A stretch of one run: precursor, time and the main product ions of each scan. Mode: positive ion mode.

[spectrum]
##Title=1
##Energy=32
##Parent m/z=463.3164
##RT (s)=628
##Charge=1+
463.313 | 999
84.081 | 124
418.288 | 56
220.098 | 51
199.111 | 44
334.229 | 43
445.298 | 43
446.264 | 41
206.081 | 41
302.797 | 38
234.146 | 35

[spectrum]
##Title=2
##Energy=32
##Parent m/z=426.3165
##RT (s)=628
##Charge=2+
398.236 | 999
112.112 | 292
378.265 | 221
408.215 | 207
84.080 | 143
665.654 | 136
299.187 | 136
98.097 | 132
417.807 | 126
71.085 | 121
143.530 | 121
417.313 | 117
362.267 | 116
99.082 | 113

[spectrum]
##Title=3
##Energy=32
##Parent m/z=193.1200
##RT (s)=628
193.120 | 999
84.960 | 899
161.012 | 828
132.958 | 397
179.023 | 307
133.017 | 262
116.962 | 218
72.937 | 213
146.969 | 172
160.952 | 169
178.965 | 148
115.007 | 128
90.948 | 111
164.979 | 96
56.965 | 91
150.969 | 87
104.964 | 76
147.965 | 74
128.957 | 68
56.943 | 66
102.970 | 65
118.943 | 64
151.028 | 49
102.948 | 48
134.974 | 41
103.939 | 40
145.964 | 33
74.953 | 30

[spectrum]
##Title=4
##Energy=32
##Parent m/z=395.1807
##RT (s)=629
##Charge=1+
349.253 | 999
342.743 | 920
350.696 | 866
377.154 | 862
80.992 | 709

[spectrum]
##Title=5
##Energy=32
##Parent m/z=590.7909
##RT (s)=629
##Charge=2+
86.097 | 999
201.124 | 732
132.102 | 465
120.081 | 336
229.118 | 224
245.186 | 127
84.045 | 89
102.055 | 87
245.077 | 82
230.115 | 67
936.396 | 64
244.093 | 62
156.102 | 58
376.189 | 56
101.071 | 51
358.164 | 43
202.127 | 43
217.091 | 42
561.220 | 40
227.067 | 39
171.076 | 38
141.103 | 38
235.108 | 37
373.138 | 35
432.170 | 34
579.237 | 32
345.140 | 32
674.297 | 31

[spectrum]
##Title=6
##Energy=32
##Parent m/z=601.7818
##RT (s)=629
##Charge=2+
201.124 | 999
86.097 | 491
120.081 | 381
974.451 | 347
132.102 | 234
229.119 | 217
827.379 | 214
958.382 | 159
975.443 | 148
156.102 | 104
1071.461 | 97
740.344 | 83
202.127 | 68
829.327 | 64
828.367 | 63
141.102 | 62
529.242 | 62
959.377 | 58
730.271 | 55
487.728 | 53
861.365 | 44
183.112 | 44
930.380 | 40
245.188 | 39
714.286 | 37
511.233 | 36
1072.456 | 35
88.039 | 33

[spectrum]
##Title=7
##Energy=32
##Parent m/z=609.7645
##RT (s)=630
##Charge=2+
609.764 | 999
86.096 | 229
201.124 | 180
423.151 | 165
553.219 | 153
487.676 | 147
387.161 | 108
495.709 | 94
120.081 | 82
552.250 | 70
329.639 | 69
351.641 | 68
553.725 | 67
601.247 | 66
294.131 | 66
365.643 | 65
496.676 | 60
600.764 | 58
488.180 | 58
132.102 | 57
544.225 | 56
423.652 | 53
473.674 | 47
444.158 | 46
229.120 | 45
552.755 | 39
272.115 | 38
430.165 | 35

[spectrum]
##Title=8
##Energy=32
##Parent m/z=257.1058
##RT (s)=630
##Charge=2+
243.091 | 999
242.930 | 467
225.080 | 257
261.101 | 140
224.919 | 120
241.597 | 113
84.959 | 77
260.940 | 69
257.102 | 65
216.914 | 65
227.454 | 51
229.075 | 42
200.921 | 38
198.901 | 37
182.908 | 36
213.080 | 32
214.931 | 31
243.033 | 30
250.601 | 30
275.112 | 29
196.923 | 24
80.948 | 24
195.069 | 24
232.944 | 24
186.939 | 24
227.604 | 22
210.951 | 22
236.457 | 21

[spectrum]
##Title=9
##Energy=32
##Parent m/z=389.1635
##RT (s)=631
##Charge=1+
371.151 | 999
185.098 | 764
291.091 | 420
273.087 | 185
302.787 | 157
329.103 | 140
81.070 | 136

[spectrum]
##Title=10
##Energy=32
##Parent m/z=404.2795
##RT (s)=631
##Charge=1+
70.065 | 999
317.210 | 238
299.198 | 84
335.224 | 48
116.039 | 18

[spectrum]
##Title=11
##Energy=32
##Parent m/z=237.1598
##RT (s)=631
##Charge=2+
223.064 | 999
207.071 | 204
73.047 | 123
222.974 | 107
107.052 | 104
179.106 | 97
228.152 | 94
207.032 | 76
84.959 | 59
204.963 | 59
192.962 | 55
225.078 | 51
59.273 | 46
59.265 | 42
223.115 | 42
89.042 | 42
255.089 | 42
81.070 | 37
91.057 | 35
241.075 | 33

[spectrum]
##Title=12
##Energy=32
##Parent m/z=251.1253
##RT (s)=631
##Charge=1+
251.121 | 999
206.980 | 633
236.993 | 397
188.969 | 357
218.979 | 276
173.011 | 202
98.984 | 136
219.054 | 123
161.011 | 122
84.960 | 110
233.078 | 85
80.948 | 67
56.982 | 63
174.956 | 62
69.081 | 62
142.999 | 62
67.021 | 56

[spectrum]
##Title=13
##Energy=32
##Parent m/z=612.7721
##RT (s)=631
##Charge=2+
612.769 | 999
467.912 | 201
86.096 | 188
302.788 | 119
449.903 | 117
129.102 | 110
552.852 | 77
104.504 | 73
850.420 | 72
228.381 | 72
216.873 | 68

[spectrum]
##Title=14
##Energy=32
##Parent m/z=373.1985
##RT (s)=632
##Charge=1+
373.198 | 999
355.188 | 31

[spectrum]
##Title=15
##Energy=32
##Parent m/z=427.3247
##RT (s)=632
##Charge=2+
427.330 | 999
112.112 | 637
519.429 | 401
299.198 | 359
418.320 | 354
84.081 | 327
418.816 | 284
129.139 | 189
260.217 | 182
215.144 | 142
98.096 | 133
317.214 | 126
391.293 | 105
281.187 | 79
501.414 | 74
520.428 | 71
419.314 | 71
203.144 | 66
395.144 | 65
400.801 | 63
219.139 | 61
409.805 | 56
144.945 | 55
251.706 | 54
75.092 | 53
159.081 | 52
89.527 | 46
89.345 | 41

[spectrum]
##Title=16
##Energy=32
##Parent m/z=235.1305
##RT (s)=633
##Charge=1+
235.129 | 999
207.054 | 258
84.960 | 195
189.045 | 192
220.985 | 166
188.970 | 153
163.030 | 139
217.121 | 122
202.982 | 102
170.961 | 100
119.086 | 74

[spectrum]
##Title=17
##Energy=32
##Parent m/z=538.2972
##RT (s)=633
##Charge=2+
538.296 | 999
1053.598 | 62
1054.604 | 40
933.417 | 20
878.990 | 20
302.798 | 18

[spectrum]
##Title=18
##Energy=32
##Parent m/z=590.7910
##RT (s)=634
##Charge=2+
86.097 | 999
201.124 | 474
132.102 | 394
120.080 | 345
862.283 | 266
110.073 | 261
183.296 | 239

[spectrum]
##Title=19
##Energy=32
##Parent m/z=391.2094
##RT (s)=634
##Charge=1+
149.024 | 999
373.168 | 366
167.035 | 111
71.086 | 79
80.948 | 50

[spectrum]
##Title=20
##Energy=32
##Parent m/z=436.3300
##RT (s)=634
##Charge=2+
427.325 | 999
392.239 | 908
112.112 | 679
84.081 | 515
426.816 | 464
427.832 | 437
418.312 | 325
129.137 | 263
276.048 | 251
404.134 | 242
191.919 | 201
75.903 | 187
220.126 | 184
156.083 | 179

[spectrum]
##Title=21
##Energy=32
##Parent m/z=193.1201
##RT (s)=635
84.960 | 999
161.012 | 958
132.957 | 428
179.023 | 352
133.017 | 338
72.937 | 289
193.122 | 282
116.962 | 271
146.968 | 206
160.952 | 201
178.963 | 186
115.007 | 167
90.948 | 136
150.969 | 113
56.965 | 108
164.982 | 108
104.963 | 106
56.943 | 83
128.957 | 76
102.970 | 71
145.965 | 63
151.029 | 61
147.967 | 59
74.953 | 56
118.943 | 54
102.948 | 51
103.940 | 51
134.975 | 45

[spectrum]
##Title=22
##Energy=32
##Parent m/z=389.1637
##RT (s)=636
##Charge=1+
389.164 | 999
371.150 | 388
329.103 | 51
185.095 | 44
319.123 | 39
265.075 | 35
331.125 | 30
313.109 | 29
353.136 | 26
375.191 | 26

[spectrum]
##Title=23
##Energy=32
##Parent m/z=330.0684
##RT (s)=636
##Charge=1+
316.053 | 999
84.960 | 909
298.043 | 434
288.054 | 230
270.050 | 138
315.883 | 53
297.878 | 53
298.112 | 49
287.994 | 45
120.927 | 42
287.959 | 41

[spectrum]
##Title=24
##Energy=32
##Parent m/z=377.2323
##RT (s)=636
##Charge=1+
359.216 | 999
341.212 | 659
143.081 | 460
349.402 | 400

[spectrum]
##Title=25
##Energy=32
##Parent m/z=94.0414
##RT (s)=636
94.042 | 999
66.046 | 134
67.054 | 85
53.039 | 54

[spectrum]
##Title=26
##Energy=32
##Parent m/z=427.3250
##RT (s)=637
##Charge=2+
427.323 | 999
112.112 | 550
418.319 | 325
84.081 | 291
395.164 | 198
129.139 | 195
418.811 | 195
519.420 | 175
299.200 | 151
409.806 | 151
98.096 | 132
419.319 | 93
81.069 | 72
260.218 | 71
417.808 | 67
317.211 | 63
363.258 | 60
215.142 | 59
75.092 | 55
377.172 | 53
106.269 | 53
391.300 | 50
191.604 | 48
110.580 | 48
77.808 | 47
66.320 | 41
203.508 | 41

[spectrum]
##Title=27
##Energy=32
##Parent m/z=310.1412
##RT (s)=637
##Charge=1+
72.937 | 999
263.897 | 853
264.872 | 823
208.883 | 796
209.885 | 701
218.878 | 552

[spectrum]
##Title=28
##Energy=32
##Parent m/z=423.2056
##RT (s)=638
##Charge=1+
391.179 | 999
373.168 | 412
409.190 | 138
355.161 | 70
405.192 | 45
331.121 | 35
349.133 | 23
373.278 | 14
377.193 | 12
321.137 | 11
395.199 | 11
392.179 | 11
347.156 | 10
371.153 | 10
279.089 | 10

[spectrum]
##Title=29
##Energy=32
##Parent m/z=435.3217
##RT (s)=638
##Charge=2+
435.326 | 999
426.315 | 322
112.112 | 322
426.811 | 229
84.081 | 203
397.198 | 143
389.165 | 118
417.312 | 115
375.207 | 90
408.806 | 83
417.813 | 66
93.069 | 59
98.097 | 55
371.150 | 54
72.081 | 54
821.059 | 50

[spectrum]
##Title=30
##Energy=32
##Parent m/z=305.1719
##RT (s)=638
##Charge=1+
305.168 | 999
218.869 | 176
220.883 | 164
202.873 | 105
219.874 | 51
201.866 | 51
67.935 | 50
203.879 | 31
290.964 | 30
234.901 | 28
51.940 | 27
216.887 | 22
217.860 | 20
291.944 | 17
84.939 | 16
232.888 | 15
242.907 | 15
236.877 | 15

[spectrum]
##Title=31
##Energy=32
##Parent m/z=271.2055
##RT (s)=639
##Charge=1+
159.117 | 999
201.127 | 851
117.070 | 337
211.148 | 310
131.086 | 304
81.070 | 284
145.101 | 271
105.070 | 257
157.102 | 232
159.081 | 200
93.070 | 193
173.133 | 186
133.066 | 177
145.065 | 174
171.116 | 173
173.096 | 167
183.117 | 155
143.086 | 141
95.085 | 141
253.201 | 138
91.055 | 137
79.054 | 136
107.086 | 135
147.081 | 134
119.087 | 121
155.086 | 121
215.142 | 119
147.117 | 116

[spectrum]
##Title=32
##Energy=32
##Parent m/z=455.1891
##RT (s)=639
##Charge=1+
455.188 | 999
397.200 | 101
279.195 | 23
302.792 | 14
112.919 | 12

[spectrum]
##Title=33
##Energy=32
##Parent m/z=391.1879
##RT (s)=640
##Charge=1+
373.169 | 999
355.159 | 185
149.023 | 154
389.125 | 93
331.121 | 80
349.129 | 67
189.005 | 48
277.079 | 36
56.965 | 35
321.139 | 35
211.028 | 33
291.088 | 32
167.036 | 31
187.028 | 29
347.134 | 29
261.083 | 28
247.063 | 28
279.089 | 27
241.109 | 27
305.103 | 26
377.200 | 25
371.156 | 24
237.040 | 22
185.013 | 21
223.027 | 21
221.051 | 21
207.032 | 21
223.102 | 20

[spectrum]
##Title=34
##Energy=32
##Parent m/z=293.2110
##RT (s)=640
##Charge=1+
293.214 | 999
275.201 | 741
109.101 | 337
67.054 | 324
257.190 | 184
149.096 | 174
133.102 | 165
145.101 | 141
131.086 | 141
173.134 | 135
159.117 | 133
147.117 | 130
163.112 | 130
119.085 | 121
177.129 | 118
107.085 | 117
239.179 | 114
95.085 | 110
93.070 | 108
121.101 | 108
229.197 | 100
105.070 | 99
81.070 | 95
223.134 | 92
215.181 | 88
209.117 | 76
91.054 | 74
187.113 | 70

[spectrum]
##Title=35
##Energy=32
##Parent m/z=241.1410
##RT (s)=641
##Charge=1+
183.912 | 999
209.115 | 593
241.143 | 578
201.923 | 300
227.937 | 269
229.006 | 188
105.033 | 180
227.026 | 176
203.939 | 117
182.943 | 102
84.960 | 68
99.081 | 66
165.904 | 65
219.937 | 65
183.947 | 64
55.935 | 59
208.987 | 58
84.082 | 50
51.045 | 49
121.064 | 46
87.099 | 43

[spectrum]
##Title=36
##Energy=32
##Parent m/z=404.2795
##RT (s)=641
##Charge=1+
404.284 | 999
386.125 | 151
391.175 | 105
113.958 | 92
387.134 | 79
68.966 | 76

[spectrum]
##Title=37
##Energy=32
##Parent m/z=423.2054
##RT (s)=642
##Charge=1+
391.179 | 999
323.168 | 501
373.169 | 304
293.107 | 292
409.189 | 236
196.095 | 161
322.166 | 156
107.073 | 144
277.164 | 105
195.089 | 80
275.096 | 78
302.802 | 73

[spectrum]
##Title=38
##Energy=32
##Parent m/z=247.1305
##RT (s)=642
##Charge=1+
247.132 | 999
184.912 | 225
232.927 | 202
219.027 | 136
233.043 | 134
218.955 | 118
84.960 | 115
158.928 | 108
183.912 | 94
171.006 | 82
200.946 | 79
201.016 | 70
214.963 | 67
215.025 | 64
189.015 | 62
186.926 | 57
202.921 | 56
204.936 | 55
232.973 | 53
203.031 | 49
185.911 | 49
214.919 | 48
217.955 | 40
205.079 | 39
185.132 | 37
100.957 | 37
195.961 | 35
129.006 | 35

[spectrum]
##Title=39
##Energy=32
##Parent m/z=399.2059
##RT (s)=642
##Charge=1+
305.143 | 999
367.176 | 947
323.149 | 872
331.152 | 700
385.191 | 621
84.080 | 492
112.112 | 466
382.267 | 432
349.161 | 422
72.082 | 418

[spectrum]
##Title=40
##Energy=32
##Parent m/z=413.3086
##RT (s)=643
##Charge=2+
301.141 | 999
404.304 | 317
112.112 | 301
189.016 | 280
171.006 | 227
367.182 | 178
84.081 | 126
404.807 | 120
385.189 | 115
63.538 | 108
76.536 | 99
265.187 | 99
78.294 | 99
73.432 | 97
151.637 | 96

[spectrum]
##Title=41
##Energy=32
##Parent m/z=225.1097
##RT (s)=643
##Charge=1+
225.111 | 999
210.951 | 159
84.960 | 94
183.014 | 93
197.013 | 64
144.997 | 58
211.046 | 52
99.080 | 41
84.081 | 37
130.983 | 37
207.045 | 33
179.002 | 32
209.035 | 25
210.998 | 21
168.980 | 17
100.114 | 15

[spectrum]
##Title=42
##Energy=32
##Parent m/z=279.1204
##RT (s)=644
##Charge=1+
149.024 | 999
84.960 | 313
208.884 | 238
232.928 | 219
233.068 | 203
261.165 | 167
251.078 | 142
218.866 | 124
80.948 | 120
265.101 | 109
247.015 | 101
81.070 | 81
214.918 | 81

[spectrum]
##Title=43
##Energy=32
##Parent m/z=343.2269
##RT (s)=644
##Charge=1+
297.877 | 999
315.885 | 929
325.213 | 896
171.117 | 502
123.042 | 407
143.085 | 364
80.948 | 331
113.972 | 325
113.952 | 311
311.882 | 301
81.070 | 285
71.919 | 268

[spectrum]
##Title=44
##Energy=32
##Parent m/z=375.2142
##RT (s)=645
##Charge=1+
375.214 | 999
357.204 | 34

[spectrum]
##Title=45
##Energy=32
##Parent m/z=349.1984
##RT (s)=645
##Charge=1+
331.191 | 999
317.214 | 722
299.201 | 407
99.081 | 254
69.971 | 208

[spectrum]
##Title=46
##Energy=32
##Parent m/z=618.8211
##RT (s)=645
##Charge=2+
187.107 | 999
120.081 | 389
86.096 | 298
302.795 | 249
242.946 | 234
129.103 | 205
216.096 | 204
131.228 | 199
215.102 | 189
206.003 | 185
372.785 | 180
206.113 | 170

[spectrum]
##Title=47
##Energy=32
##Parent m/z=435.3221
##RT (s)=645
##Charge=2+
435.322 | 999
426.320 | 444
112.112 | 367
84.081 | 268
426.812 | 235
417.308 | 184
417.808 | 104
81.070 | 77
294.145 | 71
186.072 | 66
78.122 | 64
133.337 | 63
149.080 | 59
155.687 | 57

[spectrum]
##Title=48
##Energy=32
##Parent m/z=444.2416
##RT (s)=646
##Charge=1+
426.226 | 999
112.112 | 471
86.097 | 405
302.800 | 322
129.138 | 290
360.726 | 255

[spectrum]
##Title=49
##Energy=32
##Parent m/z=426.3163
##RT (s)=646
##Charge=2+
426.311 | 999
417.311 | 672
112.112 | 584
84.081 | 522
408.800 | 370
417.806 | 367
262.924 | 198
98.097 | 198
129.138 | 196
70.178 | 194
182.155 | 185
293.911 | 181
132.059 | 181
97.162 | 180
171.121 | 175
83.472 | 162
71.106 | 159
79.105 | 158

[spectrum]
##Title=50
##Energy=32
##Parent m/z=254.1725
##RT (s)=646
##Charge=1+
226.048 | 999
222.147 | 645
240.940 | 550
208.037 | 339
225.043 | 289
133.066 | 259
84.960 | 247
244.058 | 203
207.034 | 163
239.939 | 161
212.941 | 131

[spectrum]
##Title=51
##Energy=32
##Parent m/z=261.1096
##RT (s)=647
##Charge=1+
261.113 | 999
135.012 | 52
84.959 | 27
201.041 | 27
153.023 | 25
232.971 | 22
214.957 | 22
247.050 | 19
186.928 | 17
204.937 | 16
247.001 | 16
185.926 | 16
169.922 | 15
112.112 | 15
238.294 | 13
133.017 | 12
107.009 | 11
168.923 | 11

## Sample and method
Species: Homo sapiens
Acquired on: Thermo Q Exactive HF-X Orbitrap
Birth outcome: Not-live birth
Clinical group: low semen quality
Material: seminal plasma
Sample: seminal quality: LSQ; chromatography: Reversed phase; Acquity UPLC HSS T3 C18 (100 x 2.1mm, 1.8um)
Title: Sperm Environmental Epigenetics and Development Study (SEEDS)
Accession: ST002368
